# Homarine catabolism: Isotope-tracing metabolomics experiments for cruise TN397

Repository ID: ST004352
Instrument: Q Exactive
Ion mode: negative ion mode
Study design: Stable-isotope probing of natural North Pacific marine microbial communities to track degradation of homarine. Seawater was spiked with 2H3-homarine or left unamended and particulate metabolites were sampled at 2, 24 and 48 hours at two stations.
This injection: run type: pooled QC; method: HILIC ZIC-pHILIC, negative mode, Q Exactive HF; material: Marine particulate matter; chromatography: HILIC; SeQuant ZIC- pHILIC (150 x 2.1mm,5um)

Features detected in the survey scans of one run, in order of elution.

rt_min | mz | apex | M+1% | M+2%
19.28 | 147.067 | 4.5e4 | - | -
19.31 | 134.035 | 1.2e5 | - | -
19.31 | 61.005 | 6.2e4 | - | -
19.31 | 96.056 | 5.0e4 | - | -
19.33 | 237.124 | 3.6e4 | - | -
19.39 | 84.008 | 1.3e5 | - | -
19.45 | 116.079 | 3.8e4 | - | -
19.47 | 61.027 | 7.4e4 | - | -
19.53 | 61.005 | 5.6e4 | - | -
19.53 | 158.925 | 3.5e4 | - | -
19.56 | 132.056 | 3.0e5 | - | -
19.56 | 122.035 | 1.7e5 | - | -
19.56 | 145.051 | 1.6e5 | - | -
19.56 | 120.056 | 1.5e5 | - | -
19.56 | 148.051 | 1.2e5 | - | -
19.56 | 134.035 | 1.2e5 | - | -
19.56 | 130.040 | 1.1e5 | - | -
19.56 | 131.035 | 1.1e5 | - | -
19.56 | 93.008 | 1.0e5 | - | -
19.56 | 107.024 | 9.6e4 | - | -
19.56 | 157.051 | 8.1e4 | - | -
19.56 | 150.066 | 7.6e4 | - | -
19.56 | 171.067 | 6.6e4 | - | -
19.56 | 96.056 | 5.0e4 | - | -
19.56 | 147.067 | 5.0e4 | - | -
19.56 | 138.066 | 4.1e4 | - | -
19.56 | 272.924 | 4.0e4 | - | -
19.58 | 61.017 | 1.7e5 | - | -
19.58 | 263.912 | 3.9e4 | - | -
19.58 | 178.915 | 3.8e4 | - | -
19.59 | 102.988 | 4.6e4 | - | -
19.59 | 103.039 | 4.5e4 | - | -
19.59 | 271.900 | 3.8e4 | - | -
19.62 | 318.858 | 4.4e4 | - | -
19.62 | 109.941 | 3.5e4 | - | -
19.64 | 61.027 | 7.2e4 | - | -
19.64 | 151.039 | 3.5e4 | - | -
19.65 | 61.115 | 1.6e5 | - | -
19.65 | 61.043 | 3.7e4 | - | -
19.73 | 173.104 | 2.2e5 | - | -
19.75 | 137.940 | 1.2e5 | - | -
19.78 | 131.082 | 4.6e4 | - | -
19.78 | 158.016 | 3.8e4 | - | -
19.81 | 65.013 | 1.9e5 | - | -
19.82 | 107.035 | 4.7e5 | - | -
19.82 | 136.939 | 1.6e5 | - | -
19.82 | 98.955 | 1.3e5 | - | -
19.82 | 145.051 | 1.3e5 | - | -
19.82 | 136.051 | 1.3e5 | - | -
19.82 | 92.024 | 1.2e5 | - | -
19.82 | 121.051 | 1.2e5 | - | -
19.82 | 148.051 | 1.0e5 | - | -
19.82 | 66.008 | 9.5e4 | - | -
19.82 | 124.050 | 8.5e4 | - | -
19.82 | 108.019 | 7.2e4 | - | -
19.82 | 107.024 | 6.8e4 | - | -
19.82 | 84.019 | 6.4e4 | - | -
19.82 | 175.062 | 5.8e4 | - | -
19.82 | 159.067 | 5.5e4 | - | -
19.82 | 72.992 | 5.2e4 | - | -
19.82 | 171.067 | 4.8e4 | - | -
19.82 | 96.056 | 4.6e4 | - | -
19.82 | 162.067 | 3.8e4 | - | -
19.84 | 61.027 | 7.3e4 | - | -
19.84 | 94.029 | 3.8e4 | - | -
19.86 | 109.941 | 4.4e4 | - | -
19.87 | 61.004 | 9.6e4 | - | -
19.87 | 214.080 | 8.7e4 | - | -
19.87 | 172.007 | 3.6e4 | - | -
19.89 | 157.051 | 4.8e4 | - | -
19.92 | 143.107 | 1.8e5 | - | -
19.92 | 188.954 | 4.1e4 | - | -
19.93 | 211.912 | 4.0e4 | - | -
19.95 | 61.998 | 8.5e4 | - | -
19.95 | 118.040 | 5.6e4 | - | -
19.95 | 131.035 | 5.6e4 | - | -
19.95 | 121.040 | 4.7e4 | - | -
20.00 | 215.009 | 3.5e4 | - | -
20.03 | 96.008 | 3.7e4 | - | -
20.04 | 61.008 | 5.1e4 | - | -
20.06 | 61.003 | 8.4e4 | - | -
20.06 | 207.953 | 6.1e4 | - | -
20.09 | 263.912 | 3.8e4 | - | -
20.12 | 72.008 | 3.7e4 | - | -
20.17 | 61.027 | 6.3e4 | - | -
20.17 | 211.912 | 3.9e4 | - | -
20.18 | 61.017 | 4.3e5 | - | -
20.20 | 71.013 | 4.6e4 | - | -
20.23 | 157.011 | 5.4e4 | - | -
20.23 | 143.070 | 3.7e4 | - | -
20.25 | 158.016 | 3.9e4 | - | -
20.26 | 61.009 | 5.3e4 | - | -
20.26 | 263.912 | 4.4e4 | - | -
20.28 | 256.947 | 4.7e4 | - | -
20.28 | 72.992 | 4.5e4 | - | -
20.29 | 61.036 | 6.7e4 | - | -
20.29 | 80.011 | 4.4e4 | - | -
20.31 | 117.928 | 3.7e4 | - | -
20.32 | 112.039 | 3.6e4 | - | -
20.34 | 188.954 | 3.9e4 | - | -
20.35 | 199.170 | 3.6e4 | - | -
20.35 | 237.124 | 3.5e4 | - | -
20.37 | 137.940 | 1.3e5 | - | -
20.39 | 272.924 | 4.9e4 | - | -
20.40 | 61.998 | 8.1e4 | - | -
20.42 | 115.039 | 1.5e5 | - | -
20.42 | 163.062 | 5.3e4 | - | -
20.42 | 94.029 | 3.8e4 | - | -
20.43 | 107.043 | 5.2e4 | - | -
20.45 | 211.912 | 4.0e4 | - | -
20.45 | 212.236 | 4.0e4 | - | -
20.46 | 116.034 | 3.5e4 | - | -
20.50 | 137.035 | 3.9e4 | - | -
20.51 | 135.944 | 3.0e5 | - | -
20.51 | 61.008 | 5.0e4 | - | -
20.53 | 121.040 | 3.8e4 | - | -
20.54 | 61.017 | 2.6e5 | - | -
20.54 | 61.027 | 6.1e4 | - | -
20.64 | 61.027 | 8.2e4 | - | -
20.70 | 214.081 | 7.3e4 | - | -
20.74 | 228.070 | 4.6e4 | - | -
20.74 | 61.043 | 4.0e4 | - | -
20.78 | 61.010 | 5.4e4 | - | -
20.78 | 109.941 | 3.6e4 | - | -
20.79 | 112.014 | 4.2e4 | - | -
20.81 | 112.998 | 1.3e5 | - | -
20.81 | 157.011 | 5.6e4 | - | -
20.81 | 96.008 | 5.0e4 | - | -
20.81 | 68.024 | 4.7e4 | - | -
20.82 | 61.017 | 3.3e5 | - | -
20.82 | 61.115 | 1.8e5 | - | -
20.82 | 211.912 | 5.0e4 | - | -
20.82 | 82.960 | 4.4e4 | - | -
20.82 | 93.019 | 4.2e4 | - | -
20.82 | 212.235 | 3.6e4 | - | -
20.84 | 61.998 | 8.6e4 | - | -
20.84 | 190.918 | 4.2e4 | - | -
20.85 | 214.080 | 9.9e4 | - | -
20.87 | 61.009 | 7.3e4 | - | -
20.88 | 61.003 | 1.3e5 | - | -
20.88 | 124.051 | 7.2e4 | - | -
20.90 | 271.901 | 4.0e4 | - | -
20.90 | 138.066 | 4.0e4 | - | -
20.90 | 110.024 | 3.4e4 | - | -
20.92 | 108.019 | 6.0e4 | - | -
20.92 | 131.035 | 4.1e4 | - | -
20.92 | 263.912 | 4.0e4 | - | -
20.95 | 100.984 | 1.0e5 | - | -
20.96 | 61.997 | 4.1e5 | - | -
20.96 | 199.170 | 4.1e4 | - | -
20.96 | 143.070 | 4.0e4 | - | -
20.99 | 214.081 | 9.2e4 | - | -
21.01 | 88.039 | 4.3e4 | - | -
21.01 | 151.039 | 4.3e4 | - | -
21.06 | 61.115 | 1.3e5 | - | -
21.06 | 61.037 | 5.6e4 | - | -
21.06 | 96.056 | 3.5e4 | - | -
21.07 | 172.976 | 8.0e4 | - | -
21.09 | 157.011 | 4.3e4 | - | -
21.09 | 264.412 | 3.6e4 | - | -
21.09 | 116.079 | 3.5e4 | - | -
21.10 | 134.035 | 8.3e4 | - | -
21.12 | 107.035 | 3.6e5 | - | -
21.12 | 132.056 | 1.9e5 | - | -
21.12 | 61.115 | 1.5e5 | - | -
21.12 | 120.056 | 1.3e5 | - | -
21.12 | 105.045 | 1.2e5 | - | -
21.12 | 122.035 | 1.2e5 | - | -
21.12 | 145.051 | 1.0e5 | - | -
21.12 | 171.067 | 7.4e4 | - | -
21.12 | 133.051 | 7.4e4 | - | -
21.12 | 107.043 | 7.3e4 | - | -
21.12 | 130.040 | 7.2e4 | - | -
21.12 | 118.040 | 6.7e4 | - | -
21.12 | 121.040 | 4.6e4 | - | -
21.12 | 99.008 | 3.8e4 | - | -
21.16 | 133.984 | 1.5e5 | - | -
21.16 | 100.984 | 9.3e4 | - | -
21.16 | 61.009 | 8.6e4 | - | -
21.18 | 80.011 | 3.5e4 | - | -
21.21 | 99.019 | 1.2e5 | - | -
21.23 | 264.911 | 4.6e4 | - | -
21.27 | 112.985 | 4.1e4 | - | -
21.29 | 61.998 | 7.3e4 | - | -
21.31 | 61.017 | 2.7e5 | - | -
21.31 | 157.051 | 4.4e4 | - | -
21.40 | 61.043 | 3.8e4 | - | -
21.43 | 72.992 | 3.7e4 | - | -
21.45 | 214.080 | 7.5e4 | - | -
21.45 | 61.010 | 6.3e4 | - | -
21.45 | 143.070 | 3.7e4 | - | -
21.56 | 256.947 | 4.8e4 | - | -
21.60 | 112.998 | 1.1e5 | - | -
21.60 | 122.035 | 8.6e4 | - | -
21.60 | 108.019 | 8.1e4 | - | -
21.60 | 121.051 | 8.0e4 | - | -
21.60 | 69.008 | 6.7e4 | - | -
21.60 | 66.008 | 5.7e4 | - | -
21.60 | 93.019 | 3.8e4 | - | -
21.62 | 61.004 | 8.7e4 | - | -
